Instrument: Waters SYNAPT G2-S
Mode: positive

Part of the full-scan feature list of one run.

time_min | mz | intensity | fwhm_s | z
14.54 | 775.607 | 5.8e2 | 2 | -
14.54 | 647.299 | 4.5e2 | 5 | -
14.55 | 631.264 | 6.5e2 | 2 | -
14.55 | 706.336 | 6.0e2 | 9 | -
14.55 | 781.382 | 5.2e2 | 10 | -
14.55 | 936.457 | 4.4e2 | 2 | -
14.55 | 786.375 | 4.2e2 | 7 | -
14.56 | 630.264 | 5.5e2 | 4 | -
14.56 | 785.347 | 5.3e2 | 2 | -
14.56 | 505.226 | 4.9e2 | 10 | -
14.57 | 319.127 | 6.5e2 | 30 | -
14.57 | 409.174 | 5.9e2 | 3 | -
14.57 | 804.394 | 5.8e2 | 2 | -
14.57 | 433.157 | 5.3e2 | 2 | -
14.57 | 430.157 | 7.6e2 | 2 | -
14.57 | 762.371 | 5.4e2 | 2 | -
14.57 | 462.201 | 4.5e2 | 2 | -
14.58 | 659.231 | 6.8e2 | 4 | -
14.58 | 453.183 | 4.5e2 | 5 | -
14.58 | 702.303 | 4.7e2 | 4 | -
14.58 | 915.444 | 4.6e2 | 2 | -
14.58 | 557.219 | 5.9e2 | 5 | -
14.58 | 280.093 | 5.5e2 | 10 | -
14.58 | 935.456 | 4.8e2 | 2 | -
14.58 | 732.365 | 4.4e2 | 3 | -
14.59 | 537.261 | 6.3e2 | 8 | -
14.59 | 648.290 | 5.1e2 | 2 | -
14.59 | 687.285 | 4.7e2 | 2 | -
14.59 | 156.960 | 6.5e2 | 10 | -
14.59 | 556.239 | 5.3e2 | 2 | -
14.60 | 545.216 | 5.9e2 | 4 | -
14.60 | 467.227 | 4.7e2 | 1 | -
14.60 | 887.445 | 4.7e2 | 5 | -
14.60 | 951.477 | 5.6e2 | 2 | -
14.60 | 374.138 | 4.6e2 | 3 | -
14.61 | 745.349 | 7.2e2 | 2 | -
14.61 | 510.250 | 4.4e2 | 9 | -
14.61 | 670.814 | 4.2e2 | 5 | -
14.61 | 359.118 | 7.8e2 | 3 | -
14.61 | 701.307 | 7.6e2 | 5 | -
14.61 | 817.395 | 6.8e2 | 6 | -
14.61 | 170.975 | 5.7e2 | 26 | -
14.61 | 675.306 | 5.7e2 | 4 | -
14.61 | 786.342 | 4.4e2 | 2 | -
14.61 | 884.427 | 6.4e2 | 7 | -
14.61 | 329.105 | 5.7e2 | 4 | -
14.62 | 296.290 | 6.1e2 | 22 | -
14.62 | 786.390 | 5.3e2 | 10 | -
14.62 | 856.427 | 4.8e2 | 3 | -
14.62 | 599.783 | 4.2e2 | 3 | -
14.64 | 515.530 | 5.9e2 | 15 | -
14.64 | 657.320 | 5.1e2 | 5 | -
14.64 | 772.345 | 6.3e2 | 5 | -
14.64 | 533.236 | 6.3e2 | 8 | -
14.64 | 744.371 | 5.8e2 | 2 | -
14.64 | 769.372 | 5.2e2 | 6 | -
14.64 | 880.434 | 4.5e2 | 3 | -
14.64 | 599.225 | 4.5e2 | 7 | -
14.65 | 480.211 | 5.4e2 | 22 | -
14.65 | 356.109 | 5.3e2 | 4 | -
14.65 | 863.424 | 5.0e2 | 1 | -
14.65 | 692.347 | 4.5e2 | 2 | -
14.65 | 417.161 | 8.3e2 | 13 | -
14.65 | 660.241 | 5.8e2 | 2 | -
14.65 | 400.137 | 5.7e2 | 8 | -
14.65 | 816.379 | 5.7e2 | 4 | -
14.65 | 733.356 | 5.5e2 | 3 | -
14.65 | 631.270 | 4.4e2 | 4 | -
14.65 | 720.347 | 4.2e2 | 5 | -
14.66 | 671.319 | 6.7e2 | 2 | -
14.66 | 761.206 | 6.7e2 | 3 | -
14.66 | 833.228 | 6.0e2 | 8 | -
14.66 | 648.278 | 5.3e2 | 4 | -
14.66 | 474.178 | 4.9e2 | 3 | -
14.66 | 435.171 | 6.4e2 | 14 | -
14.66 | 414.166 | 6.2e2 | 2 | -
14.66 | 706.334 | 6.0e2 | 3 | -
14.66 | 574.241 | 5.7e2 | 2 | -
14.66 | 576.261 | 5.3e2 | 9 | -
14.66 | 691.332 | 4.9e2 | 2 | -
14.66 | 789.391 | 4.8e2 | 3 | -
14.66 | 286.306 | 4.2e2 | 2 | -
14.66 | 659.232 | 6.1e2 | 4 | -
14.66 | 710.352 | 5.4e2 | 6 | -
14.66 | 798.390 | 5.3e2 | 5 | -
14.66 | 524.217 | 4.7e2 | 4 | -
14.66 | 817.408 | 4.4e2 | 3 | -
14.67 | 768.372 | 7.6e2 | 2 | -
14.67 | 208.094 | 7.2e2 | 5 | -
14.67 | 910.439 | 4.2e2 | 3 | -
14.67 | 600.282 | 5.7e2 | 5 | -
14.67 | 692.340 | 5.0e2 | 2 | -
14.67 | 857.430 | 4.9e2 | 7 | -
14.67 | 739.372 | 4.5e2 | 4 | -
14.68 | 742.355 | 5.6e2 | 2 | -
14.68 | 228.086 | 5.2e2 | 3 | -
14.68 | 326.373 | 5.0e2 | 18 | -
14.68 | 152.069 | 4.8e2 | 16 | -
14.68 | 680.328 | 4.7e2 | 2 | -
14.68 | 738.359 | 4.5e2 | 2 | -
14.68 | 538.264 | 4.4e2 | 3 | -
14.68 | 824.401 | 5.3e2 | 3 | -
14.69 | 854.418 | 5.4e2 | 2 | -
14.69 | 375.092 | 5.4e2 | 12 | -
14.69 | 364.137 | 4.3e2 | 3 | -
14.69 | 634.440 | 4.3e2 | 2 | -
14.69 | 604.273 | 5.9e2 | 19 | -
14.69 | 686.189 | 7.0e2 | 15 | -
14.69 | 717.353 | 4.6e2 | 3 | -
14.70 | 324.149 | 6.1e2 | 3 | -
14.70 | 762.384 | 5.6e2 | 3 | -
14.70 | 801.309 | 4.9e2 | 3 | -
14.70 | 768.100 | 4.8e2 | 2 | -
14.70 | 485.198 | 4.4e2 | 3 | -
14.71 | 599.224 | 4.4e2 | 8 | -
14.71 | 816.395 | 4.2e2 | 2 | -
14.71 | 795.392 | 5.6e2 | 5 | -
14.71 | 621.280 | 5.5e2 | 9 | -
14.71 | 374.335 | 4.6e2 | 6 | -
14.71 | 670.819 | 4.4e2 | 7 | -
14.72 | 280.092 | 4.7e2 | 10 | -
14.72 | 533.214 | 4.3e2 | 4 | -
14.73 | 648.279 | 6.7e2 | 5 | -
14.73 | 533.241 | 5.4e2 | 3 | -
14.73 | 767.601 | 7.9e2 | 6 | -
14.73 | 834.225 | 5.1e2 | 8 | -
14.73 | 506.209 | 7.5e2 | 17 | -
14.73 | 804.391 | 5.2e2 | 6 | -
14.73 | 158.949 | 5.0e2 | 24 | -
14.73 | 670.262 | 4.9e2 | 18 | -
14.73 | 505.228 | 4.6e2 | 4 | -
14.73 | 714.288 | 4.5e2 | 3 | -
14.74 | 630.271 | 8.8e2 | 13 | -
14.77 | 604.265 | 5.7e2 | 3 | -
14.77 | 433.158 | 4.9e2 | 9 | -
14.77 | 577.248 | 6.1e2 | 5 | -
14.77 | 799.392 | 5.8e2 | 6 | -
14.77 | 895.436 | 4.2e2 | 6 | -
14.78 | 242.922 | 4.4e2 | 4 | -
14.78 | 270.141 | 4.2e2 | 6 | -
14.78 | 834.411 | 6.7e2 | 3 | -
14.78 | 462.201 | 6.0e2 | 4 | -
14.78 | 467.226 | 4.9e2 | 7 | -
14.78 | 635.296 | 4.7e2 | 10 | -
14.78 | 812.337 | 4.6e2 | 4 | -
14.79 | 730.272 | 6.2e2 | 10 | -
14.79 | 752.225 | 5.0e2 | 5 | -
14.79 | 560.230 | 4.2e2 | 3 | -
14.79 | 351.150 | 5.4e2 | 41 | -
14.81 | 728.360 | 6.4e2 | 6 | -
14.81 | 644.264 | 4.3e2 | 2 | -
14.81 | 833.227 | 7.4e2 | 6 | -
14.81 | 280.115 | 6.1e2 | 7 | -
14.81 | 701.311 | 7.6e2 | 2 | -
14.81 | 881.433 | 6.3e2 | 7 | -
14.81 | 576.261 | 5.2e2 | 3 | -
14.82 | 432.173 | 7.8e2 | 5 | -
14.82 | 556.234 | 6.0e2 | 8 | -
14.82 | 719.326 | 5.8e2 | 1 | -
14.82 | 400.138 | 5.2e2 | 10 | -
14.82 | 444.172 | 8.1e2 | 50 | -
14.82 | 761.206 | 5.0e2 | 14 | -
14.82 | 416.149 | 4.2e2 | 8 | -
14.83 | 435.170 | 5.0e2 | 4 | -
14.83 | 675.303 | 5.2e2 | 14 | -
14.83 | 510.250 | 5.0e2 | 2 | -
14.84 | 688.337 | 4.3e2 | 3 | -
14.84 | 714.300 | 8.7e2 | 2 | -
14.84 | 752.225 | 6.7e2 | 9 | -
14.84 | 557.222 | 5.9e2 | 3 | -
14.84 | 751.214 | 8.0e2 | 2 | -
14.85 | 533.231 | 5.7e2 | 3 | -
14.85 | 356.110 | 5.7e2 | 13 | -
14.85 | 817.401 | 5.4e2 | 2 | -
14.85 | 309.005 | 4.7e2 | 3 | -
14.85 | 573.230 | 4.2e2 | 15 | -
14.86 | 517.164 | 8.7e2 | 10 | -
14.86 | 777.382 | 7.0e2 | 1 | -
14.86 | 648.281 | 5.5e2 | 10 | -
14.86 | 435.175 | 4.2e2 | 2 | -
14.86 | 856.365 | 6.6e2 | 3 | -
14.86 | 701.302 | 5.5e2 | 4 | -
14.86 | 767.604 | 5.1e2 | 4 | -
14.86 | 701.310 | 5.9e2 | 3 | -
14.86 | 907.249 | 4.3e2 | 8 | -
14.87 | 390.163 | 8.1e2 | 14 | -
14.88 | 363.153 | 4.5e2 | 2 | -
14.88 | 615.199 | 4.2e2 | 4 | -
14.89 | 422.188 | 8.3e2 | 2 | -
14.89 | 785.336 | 5.8e2 | 5 | -
14.89 | 329.101 | 4.6e2 | 15 | -
14.89 | 762.208 | 4.5e2 | 2 | -
14.89 | 268.295 | 4.5e2 | 8 | -
14.89 | 630.276 | 4.2e2 | 4 | -
14.90 | 432.172 | 7.5e2 | 14 | -
14.90 | 746.348 | 4.7e2 | 6 | -
14.91 | 577.244 | 5.8e2 | 12 | -
14.91 | 785.329 | 4.2e2 | 6 | -
14.92 | 777.365 | 6.3e2 | 2 | -
14.92 | 286.305 | 6.1e2 | 4 | -
14.92 | 599.226 | 5.1e2 | 10 | -
14.92 | 741.299 | 4.6e2 | 4 | -
14.92 | 489.198 | 4.5e2 | 2 | -
14.92 | 657.324 | 4.3e2 | 2 | -
14.92 | 816.385 | 5.6e2 | 2 | -
14.92 | 635.302 | 5.1e2 | 2 | -
14.92 | 772.341 | 5.1e2 | 12 | -
14.92 | 767.590 | 4.5e2 | 3 | -
14.92 | 604.275 | 4.9e2 | 9 | -
14.92 | 644.265 | 4.4e2 | 5 | -
14.93 | 374.336 | 5.7e2 | 15 | -
14.93 | 324.149 | 5.1e2 | 5 | -
14.94 | 745.348 | 5.5e2 | 1 | -
14.94 | 556.234 | 5.5e2 | 2 | -
14.94 | 471.176 | 5.2e2 | 4 | -
14.94 | 515.210 | 5.0e2 | 5 | -
14.94 | 560.232 | 4.6e2 | 8 | -
14.94 | 241.268 | 5.4e2 | 15 | -
14.94 | 701.305 | 4.9e2 | 4 | -
14.95 | 430.150 | 7.2e2 | 3 | -
14.95 | 786.383 | 5.1e2 | 1 | -
14.95 | 506.208 | 7.1e2 | 11 | -
14.95 | 280.092 | 6.1e2 | 11 | -
14.96 | 435.172 | 5.0e2 | 15 | -
14.98 | 416.152 | 5.0e2 | 6 | -
14.98 | 462.183 | 6.3e2 | 3 | -
14.99 | 446.128 | 7.7e2 | 11 | -
14.99 | 752.217 | 4.2e2 | 5 | -
15.00 | 359.115 | 5.7e2 | 7 | -
15.00 | 588.195 | 5.2e2 | 3 | -
15.03 | 687.200 | 7.4e2 | 3 | -
15.03 | 612.175 | 6.7e2 | 12 | -
15.03 | 111.091 | 4.7e2 | 5 | -
15.03 | 270.141 | 5.3e2 | 4 | -
15.05 | 621.289 | 5.8e2 | 1 | -
15.05 | 909.237 | 5.3e2 | 12 | -
15.05 | 275.090 | 4.4e2 | 5 | -
15.05 | 326.373 | 5.7e2 | 4 | -
15.05 | 359.120 | 6.9e2 | 9 | -
15.05 | 906.246 | 6.0e2 | 6 | -
15.05 | 347.308 | 4.2e2 | 6 | -
15.06 | 674.315 | 4.6e2 | 3 | -
15.06 | 400.136 | 4.2e2 | 16 | -
15.07 | 714.296 | 5.5e2 | 7 | -
15.08 | 488.198 | 7.8e2 | 18 | -
15.08 | 170.975 | 6.9e2 | 7 | -
15.08 | 745.341 | 5.0e2 | 3 | -
15.09 | 156.960 | 5.8e2 | 7 | -
15.09 | 324.144 | 7.4e2 | 6 | -
15.09 | 430.158 | 7.2e2 | 5 | -
15.10 | 762.212 | 5.8e2 | 4 | -
15.11 | 349.324 | 5.1e2 | 14 | -
15.11 | 307.124 | 7.5e2 | 4 | -
15.11 | 319.126 | 6.4e2 | 3 | -
15.11 | 462.185 | 4.9e2 | 5 | -
15.11 | 761.196 | 5.7e2 | 3 | -
15.12 | 612.172 | 6.6e2 | 5 | -
15.12 | 722.493 | 4.4e2 | 8 | -
15.15 | 180.100 | 4.7e2 | 13 | -
15.18 | 446.128 | 5.0e2 | 9 | -
15.18 | 910.239 | 4.3e2 | 3 | -
15.18 | 982.255 | 5.1e2 | 5 | -
15.18 | 355.067 | 7.3e2 | 4 | -
15.18 | 577.248 | 4.5e2 | 2 | -
15.19 | 674.304 | 5.7e2 | 12 | -
15.19 | 588.198 | 4.3e2 | 15 | -
15.19 | 763.205 | 7.1e2 | 2 | -
15.19 | 417.162 | 6.1e2 | 3 | -
15.19 | 435.178 | 5.2e2 | 2 | -
15.19 | 395.191 | 4.5e2 | 5 | -
15.20 | 206.992 | 6.2e2 | 15 | -
15.20 | 337.137 | 7.9e2 | 22 | -
15.20 | 346.129 | 7.3e2 | 6 | -
15.20 | 506.209 | 6.8e2 | 10 | -
15.21 | 529.881 | 7.6e2 | 2 | -
15.21 | 542.916 | 5.7e2 | 3 | -
15.22 | 910.245 | 7.0e2 | 3 | -
15.22 | 984.255 | 5.4e2 | 6 | -
15.23 | 356.111 | 5.3e2 | 6 | -
15.23 | 329.101 | 4.7e2 | 7 | -
15.24 | 687.195 | 7.4e2 | 9 | -
15.24 | 152.069 | 5.3e2 | 4 | -
15.24 | 752.233 | 4.3e2 | 6 | -
15.24 | 285.331 | 4.3e2 | 10 | -
15.28 | 688.189 | 5.0e2 | 20 | -
15.28 | 376.352 | 4.3e2 | 9 | -
15.30 | 752.219 | 4.4e2 | 4 | 1
15.30 | 156.961 | 6.9e2 | 3 | -
15.30 | 461.203 | 6.1e2 | 4 | -
15.30 | 268.296 | 4.7e2 | 5 | -
15.30 | 435.175 | 4.5e2 | 7 | -
15.30 | 309.003 | 5.2e2 | 5 | -
15.33 | 390.167 | 5.2e2 | 4 | -
15.35 | 1057.273 | 7.2e2 | 4 | -
15.35 | 435.169 | 4.3e2 | 3 | -
15.36 | 414.161 | 6.6e2 | 13 | -
15.36 | 763.201 | 5.6e2 | 8 | -
15.36 | 359.118 | 5.3e2 | 9 | -
15.36 | 409.178 | 5.3e2 | 11 | -
15.36 | 433.159 | 4.3e2 | 7 | -
15.37 | 324.147 | 5.1e2 | 9 | -
15.37 | 280.093 | 4.9e2 | 6 | -
15.42 | 912.240 | 6.1e2 | 3 | -
15.43 | 612.171 | 8.0e2 | 15 | 1
15.43 | 911.229 | 5.9e2 | 4 | -
15.44 | 603.270 | 4.4e2 | 6 | 1
15.44 | 319.128 | 4.4e2 | 14 | -
15.45 | 302.101 | 7.2e2 | 7 | -
15.49 | 346.127 | 6.4e2 | 7 | -
15.49 | 752.218 | 5.2e2 | 12 | -
15.52 | 536.159 | 5.1e2 | 12 | -
15.56 | 912.244 | 5.1e2 | 6 | -
15.59 | 415.150 | 6.7e2 | 6 | -
15.62 | 183.190 | 4.5e2 | 15 | -
15.62 | 542.556 | 6.9e2 | 6 | -
15.62 | 268.297 | 5.8e2 | 3 | -
15.62 | 356.067 | 4.7e2 | 2 | -
15.62 | 461.194 | 4.4e2 | 4 | -
15.64 | 947.267 | 5.1e2 | 10 | 1
15.66 | 912.237 | 5.4e2 | 10 | -
15.68 | 571.591 | 6.3e2 | 27 | -
15.78 | 282.045 | 4.3e2 | 10 | -
15.78 | 269.094 | 4.2e2 | 11 | -
15.78 | 1096.307 | 4.2e2 | 8 | -
15.81 | 1061.270 | 4.8e2 | 23 | -
15.82 | 324.145 | 5.2e2 | 22 | -
15.86 | 186.056 | 4.2e2 | 26 | -
15.87 | 1021.285 | 4.5e2 | 9 | -
15.88 | 253.118 | 4.4e2 | 9 | -
15.88 | 341.012 | 7.7e2 | 14 | -
15.88 | 911.233 | 6.2e2 | 11 | -
15.88 | 985.274 | 5.9e2 | 7 | -
15.88 | 688.183 | 5.4e2 | 6 | 1
15.88 | 241.271 | 4.5e2 | 13 | -
15.89 | 551.618 | 4.7e2 | 9 | -
15.89 | 899.780 | 4.3e2 | 8 | -
15.97 | 820.729 | 6.4e2 | 11 | -
15.99 | 896.756 | 6.7e2 | 5 | 1
15.99 | 794.713 | 4.6e2 | 6 | -
15.99 | 848.755 | 7.7e2 | 19 | -
15.99 | 820.713 | 4.6e2 | 9 | -
15.99 | 782.716 | 4.5e2 | 6 | 1
16.00 | 149.024 | 8.7e2 | 11 | -
16.01 | 762.212 | 6.9e2 | 11 | 1
16.05 | 794.708 | 6.4e2 | 7 | -
16.05 | 782.705 | 6.3e2 | 8 | -
16.05 | 768.695 | 5.8e2 | 13 | -
16.05 | 899.768 | 4.5e2 | 14 | -
16.05 | 415.148 | 4.4e2 | 14 | -
16.05 | 821.728 | 4.3e2 | 7 | -
16.06 | 522.588 | 8.0e2 | 16 | -
16.06 | 373.137 | 4.2e2 | 15 | -
16.10 | 782.713 | 7.2e2 | 5 | -
16.11 | 570.580 | 4.7e2 | 7 | -
16.11 | 549.478 | 4.5e2 | 19 | -
16.11 | 896.761 | 4.4e2 | 7 | -
16.11 | 207.029 | 4.4e2 | 17 | -
16.16 | 810.740 | 6.6e2 | 10 | -
16.16 | 808.726 | 4.7e2 | 28 | -
16.18 | 388.386 | 5.1e2 | 4 | -
16.20 | 797.729 | 4.9e2 | 18 | -
16.20 | 537.478 | 4.9e2 | 22 | -
16.20 | 808.717 | 5.2e2 | 11 | -
16.20 | 794.711 | 4.4e2 | 13 | -
16.21 | 208.093 | 5.2e2 | 10 | -
16.21 | 430.080 | 5.1e2 | 2 | -
16.22 | 822.737 | 8.7e2 | 11 | -
16.22 | 414.164 | 5.1e2 | 12 | -
16.23 | 836.756 | 5.7e2 | 14 | -
16.23 | 910.255 | 5.0e2 | 6 | -
16.26 | 911.243 | 6.2e2 | 9 | -
16.27 | 752.235 | 7.2e2 | 5 | -
16.27 | 523.463 | 6.6e2 | 20 | -
16.27 | 516.538 | 6.1e2 | 1 | -
16.27 | 577.518 | 5.4e2 | 6 | -
16.27 | 551.493 | 8.5e2 | 21 | 1
16.27 | 874.770 | 8.4e2 | 16 | 1
16.27 | 613.172 | 8.3e2 | 9 | 1
16.27 | 796.724 | 7.8e2 | 26 | -
16.27 | 810.740 | 7.7e2 | 6 | 1
16.27 | 824.751 | 7.6e2 | 7 | -
16.27 | 900.786 | 7.6e2 | 8 | 1
16.27 | 898.769 | 6.2e2 | 22 | -
16.27 | 823.743 | 4.9e2 | 16 | -
16.27 | 849.759 | 4.8e2 | 7 | -
16.27 | 182.079 | 7.6e2 | 6 | -
16.30 | 337.137 | 4.7e2 | 10 | -
16.31 | 850.771 | 7.2e2 | 13 | -
16.31 | 326.372 | 7.0e2 | 14 | -
16.31 | 822.738 | 6.4e2 | 10 | -
16.33 | 824.760 | 6.9e2 | 10 | -
16.33 | 874.776 | 4.8e2 | 13 | -
16.36 | 1170.323 | 7.7e2 | 5 | -
16.36 | 822.749 | 5.8e2 | 6 | -
16.36 | 796.714 | 4.4e2 | 16 | -
16.40 | 230.246 | 4.5e2 | 9 | -
16.47 | 356.066 | 6.4e2 | 14 | -
16.47 | 215.254 | 4.5e2 | 3 | -
16.48 | 430.081 | 5.6e2 | 1 | -
16.48 | 351.150 | 5.2e2 | 24 | -
